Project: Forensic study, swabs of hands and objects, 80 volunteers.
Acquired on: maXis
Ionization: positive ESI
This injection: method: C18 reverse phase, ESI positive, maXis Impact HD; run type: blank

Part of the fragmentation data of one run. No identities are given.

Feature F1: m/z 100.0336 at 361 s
88.0056; 50.7
88.0239; 39.0
88.0410; 25.0
97.0284; 100.0
100.0329; 19.1

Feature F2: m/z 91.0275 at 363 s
79.0168; 60.4
81.5206; 40.3
88.0228; 100.0

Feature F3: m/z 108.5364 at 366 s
87.0010; 80.0
88.0184; 64.0
97.9875; 77.3
98.0111; 76.0
104.0365; 100.0
106.0415; 94.7
107.0240; 70.7

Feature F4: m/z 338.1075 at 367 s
139.1384; 53.9
151.0949; 47.8
168.8721; 28.7
186.9931; 50.4
228.9191; 27.8
228.9461; 28.7
243.0689; 28.7
265.8470; 28.7
273.9098; 16.5
288.9318; 60.0
313.9630; 28.7
319.2758; 37.4
321.1612; 31.3
327.1453; 60.9
334.9614; 18.3
336.1776; 50.4
338.1093; 100.0

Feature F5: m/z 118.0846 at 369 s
90.1066; 18.6
115.0347; 13.6
118.0859; 100.0

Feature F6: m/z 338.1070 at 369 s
167.1073; 91.6
218.0551; 78.9
220.1206; 60.6
233.0764; 59.2
237.1823; 98.6
250.9355; 19.7
261.1777; 49.3
264.1288; 63.4
265.0956; 66.2
276.1120; 100.0
279.0696; 18.3
283.9190; 83.1
288.9825; 38.0
291.1425; 50.7
292.9328; 52.1
296.9510; 62.0
306.1747; 76.1
306.8987; 57.8
316.8969; 54.9
319.2759; 46.5
332.2130; 97.2
334.9578; 67.6
338.1079; 80.3

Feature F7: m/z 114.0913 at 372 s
113.9632; 15.5
114.0601; 23.1
114.0910; 100.0
114.1132; 3.6

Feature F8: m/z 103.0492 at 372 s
79.0181; 52.7
81.0080; 41.2
82.0221; 51.9
88.0224; 67.2
97.0276; 38.9
100.0307; 100.0
103.0482; 34.4

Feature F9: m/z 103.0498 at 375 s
82.0203; 20.3
88.0247; 85.0
94.9302; 22.9
97.0278; 100.0
100.0312; 53.6

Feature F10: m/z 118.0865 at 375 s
115.5084; 27.4
118.0846; 100.0

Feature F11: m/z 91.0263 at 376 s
79.0163; 98.4
88.0223; 100.0

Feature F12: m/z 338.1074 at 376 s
82.0042; 82.4
99.9871; 64.9
142.9392; 20.3
157.0312; 60.8
168.0414; 52.7
203.0239; 32.4
264.9856; 68.9
278.9866; 73.0
292.9499; 83.8
295.1998; 79.7
296.9305; 73.0
298.3023; 51.3
301.8802; 36.5
311.1866; 71.6
319.2759; 93.2
320.9689; 100.0
325.0848; 50.0
331.2282; 52.7
